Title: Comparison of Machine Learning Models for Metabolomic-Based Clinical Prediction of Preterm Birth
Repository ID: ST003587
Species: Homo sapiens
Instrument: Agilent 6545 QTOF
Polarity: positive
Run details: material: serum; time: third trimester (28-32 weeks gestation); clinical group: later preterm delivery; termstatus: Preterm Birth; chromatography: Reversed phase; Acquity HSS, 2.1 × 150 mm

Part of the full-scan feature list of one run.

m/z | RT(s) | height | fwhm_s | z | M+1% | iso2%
84.959 | 537 | 2.2e3 | 130 | - | - | -
107.966 | 537 | 2.0e3 | 4 | - | - | -
288.921 | 537 | 1.9e3 | 2 | - | - | -
285.146 | 537 | 1.8e3 | 4 | 1 | 20 | -
203.102 | 537 | 1.8e3 | 3 | - | - | -
333.059 | 537 | 1.5e3 | 2 | - | - | -
220.934 | 537 | 1.5e3 | 3 | - | - | -
243.090 | 537 | 1.5e3 | 4 | - | - | -
353.132 | 537 | 1.4e3 | 3 | 1 | 27 | -
265.072 | 537 | 1.3e3 | 3 | - | - | -
243.941 | 537 | 1.3e3 | 3 | - | - | -
396.240 | 537 | 1.3e3 | 3 | 1 | 27 | -
294.937 | 537 | 1.2e3 | 3 | - | - | -
351.177 | 537 | 9.7e2 | 6 | - | - | -
355.214 | 537 | 8.7e2 | 4 | - | - | -
401.045 | 537 | 8.0e2 | 2 | - | - | -
299.080 | 537 | 3.0e3 | 6 | 1 | 16 | -
271.086 | 537 | 2.6e3 | 4 | 1 | 16 | 33
331.150 | 537 | 2.6e3 | 4 | 1 | 24 | -
284.116 | 537 | 1.2e3 | 3 | - | - | -
256.083 | 537 | 8.9e2 | 4 | - | - | -
214.916 | 537 | 8.7e2 | 3 | - | - | -
333.165 | 537 | 8.4e2 | 5 | - | - | -
353.192 | 537 | 1.4e3 | 5 | - | - | -
357.202 | 538 | 2.6e3 | 4 | 1 | 21 | -
278.208 | 538 | 2.6e3 | 7 | 1 | 22 | -
447.195 | 538 | 2.0e3 | 3 | 1 | 27 | -
341.132 | 538 | 1.8e3 | 2 | 1 | 20 | -
327.192 | 538 | 1.7e3 | 12 | - | - | -
249.182 | 538 | 1.2e3 | 7 | - | - | -
420.258 | 538 | 1.1e3 | 3 | 1 | 34 | -
519.252 | 538 | 9.7e2 | 4 | - | - | -
497.270 | 538 | 7.0e3 | 5 | 1 | 19 | -
297.145 | 538 | 5.3e3 | 3 | 1 | 16 | -
319.150 | 538 | 2.2e3 | 3 | 1 | 19 | -
465.208 | 538 | 1.9e3 | 6 | - | - | -
518.322 | 538 | 1.3e3 | 4 | - | - | -
209.189 | 539 | 6.5e3 | 4 | 1 | 14 | -
191.179 | 539 | 2.9e3 | 4 | 1 | 14 | -
153.127 | 539 | 9.3e2 | 5 | - | - | -
153.591 | 539 | 8.6e2 | 7 | - | - | -
144.585 | 539 | 8.4e2 | 8 | - | - | -
235.166 | 539 | 2.6e3 | 6 | 1 | 17 | -
135.116 | 539 | 1.3e3 | 5 | - | - | -
505.179 | 539 | 9.3e2 | 3 | 1 | 27 | -
265.177 | 539 | 8.9e2 | 25 | - | - | -
91.054 | 539 | 8.5e2 | 4 | - | - | -
119.086 | 540 | 3.1e3 | 4 | 1 | 10 | -
846.439 | 540 | 1.1e3 | 2 | 1 | 52 | -
234.148 | 540 | 3.0e3 | 4 | - | - | -
281.138 | 540 | 1.1e3 | 3 | - | - | -
498.307 | 540 | 1.1e3 | 13 | - | - | -
135.080 | 540 | 1.1e3 | 3 | - | - | -
247.596 | 540 | 8.3e2 | 3 | - | - | -
563.375 | 541 | 5.5e3 | 11 | - | - | -
253.631 | 541 | 4.7e3 | 4 | 2 | 24 | -
227.082 | 541 | 2.0e3 | 4 | - | - | -
285.203 | 541 | 1.9e3 | 4 | 1 | 17 | -
460.267 | 541 | 3.4e3 | 4 | 1 | 27 | -
295.188 | 541 | 1.1e3 | 9 | - | - | -
600.375 | 541 | 8.7e2 | 9 | - | - | -
805.411 | 542 | 4.6e3 | 3 | 1 | 38 | 15
393.221 | 542 | 2.9e3 | 6 | - | - | -
569.327 | 542 | 1.4e3 | 4 | 1 | 33 | -
564.378 | 542 | 1.4e3 | 11 | - | - | -
369.225 | 542 | 3.2e3 | 4 | 1 | 20 | -
288.252 | 542 | 9.3e2 | 4 | - | - | -
186.185 | 543 | 4.0e3 | 4 | 1 | 14 | -
310.234 | 543 | 3.1e3 | 4 | 1 | 17 | -
558.419 | 543 | 9.0e2 | 11 | - | - | -
542.324 | 543 | 1.5e3 | 4 | 1 | 28 | -
379.171 | 543 | 1.5e3 | 4 | - | - | -
287.161 | 543 | 1.6e3 | 4 | 1 | 16 | -
578.361 | 543 | 8.6e2 | 13 | - | - | -
331.150 | 544 | 2.2e3 | 4 | 1 | 17 | -
476.293 | 544 | 1.7e3 | 12 | 2 | 47 | -
224.603 | 544 | 9.0e2 | 5 | - | - | -
239.161 | 544 | 3.1e3 | 4 | 1 | 12 | -
212.200 | 544 | 2.7e3 | 3 | 1 | 16 | -
359.218 | 544 | 1.9e3 | 6 | 1 | 24 | -
247.166 | 544 | 1.8e3 | 6 | 1 | 21 | -
275.173 | 544 | 9.2e2 | 4 | - | - | -
122.096 | 545 | 1.7e3 | 9 | - | - | -
224.143 | 545 | 1.2e3 | 4 | - | - | -
121.088 | 545 | 1.2e3 | 6 | - | - | -
220.167 | 545 | 1.5e3 | 4 | - | - | -
198.185 | 546 | 2.9e3 | 4 | 1 | 11 | -
451.803 | 546 | 8.2e2 | 13 | - | - | -
279.192 | 546 | 3.0e3 | 8 | 1 | 20 | -
335.181 | 547 | 1.6e3 | 5 | 1 | 29 | -
454.782 | 547 | 1.1e3 | 12 | 2 | 32 | -
241.119 | 547 | 9.0e2 | 3 | - | - | -
409.181 | 547 | 1.5e3 | 8 | 1 | 23 | -
219.136 | 547 | 9.8e2 | 7 | - | - | -
190.159 | 547 | 5.2e3 | 6 | 1 | 14 | -
157.083 | 547 | 1.1e3 | 132 | - | - | -
454.281 | 548 | 2.1e3 | 13 | - | - | -
274.179 | 548 | 1.5e3 | 4 | - | - | -
335.218 | 548 | 1.3e3 | 10 | - | - | -
556.349 | 548 | 9.2e2 | 11 | - | - | -
514.393 | 548 | 9.2e2 | 10 | 1 | 33 | -
301.167 | 548 | 8.2e2 | 5 | - | - | -
307.223 | 548 | 2.5e3 | 6 | - | - | -
494.322 | 548 | 1.7e3 | 5 | 1 | 31 | -
351.213 | 548 | 8.6e2 | 5 | - | - | -
540.304 | 549 | 2.8e3 | 4 | 1 | 27 | -
278.638 | 549 | 2.6e3 | 4 | - | - | -
497.270 | 549 | 9.7e2 | 4 | 1 | 29 | -
275.161 | 550 | 1.1e3 | 9 | 1 | 24 | -
303.192 | 550 | 6.7e3 | 4 | 1 | 14 | -
432.268 | 550 | 2.5e3 | 13 | - | - | -
335.159 | 551 | 4.4e3 | 4 | 1 | 19 | 23
423.234 | 551 | 3.0e3 | 4 | 1 | 20 | -
425.213 | 551 | 1.9e3 | 4 | 1 | 22 | -
425.248 | 551 | 8.6e2 | 4 | - | - | -
259.166 | 551 | 1.3e3 | 9 | - | - | -
429.790 | 551 | 9.1e2 | 11 | - | - | -
564.304 | 552 | 4.3e3 | 4 | 1 | 28 | -
290.638 | 552 | 3.4e3 | 4 | 2 | 28 | -
327.212 | 552 | 1.4e3 | 5 | - | - | -
475.322 | 552 | 6.9e3 | 8 | 1 | 25 | -
495.189 | 552 | 1.1e3 | 4 | - | - | -
291.140 | 552 | 1.0e3 | 3 | - | - | -
432.769 | 552 | 1.1e3 | 13 | - | - | -
470.367 | 553 | 8.1e2 | 9 | - | - | -
235.166 | 553 | 2.7e3 | 6 | - | - | -
365.171 | 553 | 1.6e3 | 4 | 1 | 27 | 24
353.207 | 553 | 9.2e2 | 8 | - | - | -
135.116 | 553 | 9.1e2 | 4 | - | - | -
797.520 | 553 | 8.2e2 | 13 | 1 | 44 | -
445.278 | 553 | 2.4e3 | 4 | 1 | 25 | -
332.278 | 553 | 1.6e3 | 4 | 1 | 18 | -
427.267 | 553 | 9.6e2 | 3 | 1 | 34 | -
242.117 | 554 | 2.3e3 | 4 | 2 | 26 | -
191.179 | 554 | 1.9e3 | 4 | 1 | 16 | -
249.145 | 554 | 1.4e3 | 4 | - | - | -
293.207 | 554 | 3.8e3 | 4 | 1 | 19 | -
319.187 | 554 | 1.5e3 | 4 | - | - | -
410.757 | 554 | 1.3e3 | 12 | - | - | -
410.255 | 555 | 3.0e3 | 13 | - | - | -
289.236 | 555 | 8.4e2 | 4 | - | - | -
534.335 | 555 | 8.0e2 | 13 | - | - | -
511.286 | 556 | 1.6e3 | 6 | 1 | 33 | -
397.254 | 556 | 1.5e3 | 4 | 1 | 22 | 29
407.777 | 556 | 8.5e2 | 11 | - | - | -
195.101 | 556 | 8.2e2 | 5 | - | - | -
439.229 | 556 | 5.0e3 | 4 | 1 | 17 | -
388.242 | 557 | 2.8e3 | 10 | 2 | 38 | -
753.495 | 557 | 1.8e3 | 12 | 1 | 36 | -
251.161 | 557 | 8.1e2 | 6 | - | - | -
186.185 | 557 | 6.0e3 | 4 | 1 | 12 | -
227.200 | 557 | 2.3e3 | 4 | 1 | 20 | -
208.167 | 557 | 9.0e2 | 3 | - | - | -
571.354 | 557 | 8.6e2 | 12 | 2 | 64 | -
305.177 | 558 | 1.3e3 | 5 | - | - | -
317.171 | 558 | 1.3e3 | 6 | - | - | -
310.200 | 558 | 9.6e2 | 4 | - | - | -
279.098 | 558 | 3.4e3 | 3 | 1 | 16 | -
305.208 | 558 | 2.0e3 | 5 | 1 | 21 | -
295.188 | 558 | 1.7e3 | 5 | 1 | 23 | -
148.580 | 558 | 1.4e3 | 4 | - | - | -
325.197 | 559 | 2.3e3 | 4 | - | - | -
199.169 | 559 | 1.7e3 | 4 | - | - | -
239.161 | 559 | 1.3e3 | 5 | - | - | -
111.116 | 559 | 1.4e3 | 5 | - | - | -
679.458 | 560 | 1.4e3 | 8 | - | - | -
516.304 | 560 | 6.3e3 | 4 | 1 | 18 | -
431.296 | 560 | 5.1e3 | 6 | 1 | 21 | -
266.638 | 560 | 4.3e3 | 5 | 2 | 26 | -
549.340 | 560 | 1.4e3 | 13 | - | - | -
423.232 | 561 | 1.7e3 | 4 | 1 | 20 | -
710.472 | 561 | 1.1e3 | 11 | - | - | -
261.182 | 562 | 9.2e2 | 5 | - | - | -
365.171 | 562 | 1.5e3 | 4 | - | - | -
331.150 | 563 | 4.8e3 | 3 | 1 | 17 | -
326.195 | 563 | 1.4e3 | 4 | - | - | -
335.161 | 563 | 4.6e3 | 3 | 1 | 20 | -
709.469 | 563 | 3.4e3 | 11 | - | - | -
366.229 | 563 | 9.1e2 | 12 | - | - | -
415.210 | 563 | 2.1e3 | 4 | 1 | 26 | -
511.286 | 564 | 2.0e3 | 3 | 1 | 24 | -
353.228 | 564 | 1.3e3 | 4 | - | - | -
527.328 | 564 | 1.8e3 | 13 | 2 | 56 | -
70.991 | 565 | 2.1e3 | 70 | - | - | -
439.263 | 565 | 1.0e3 | 4 | - | - | -
502.838 | 565 | 8.8e2 | 12 | - | - | -
439.228 | 566 | 3.0e3 | 3 | 1 | 17 | -
186.185 | 566 | 1.8e3 | 4 | - | - | -
666.445 | 566 | 1.5e3 | 11 | - | - | -
309.205 | 566 | 1.3e3 | 5 | - | - | -
291.155 | 566 | 1.5e3 | 4 | - | - | -
505.314 | 566 | 2.6e3 | 14 | 1 | 19 | -
69.994 | 567 | 4.2e3 | 95 | - | - | -
329.207 | 567 | 2.8e3 | 10 | - | - | -
347.181 | 567 | 9.2e2 | 4 | - | - | -
665.443 | 567 | 5.1e3 | 10 | - | - | -
367.207 | 568 | 1.7e3 | 4 | 1 | 20 | -
485.144 | 568 | 1.6e3 | 4 | 1 | 21 | -
478.291 | 568 | 1.9e3 | 4 | 1 | 30 | -
337.161 | 568 | 1.6e3 | 4 | - | - | -
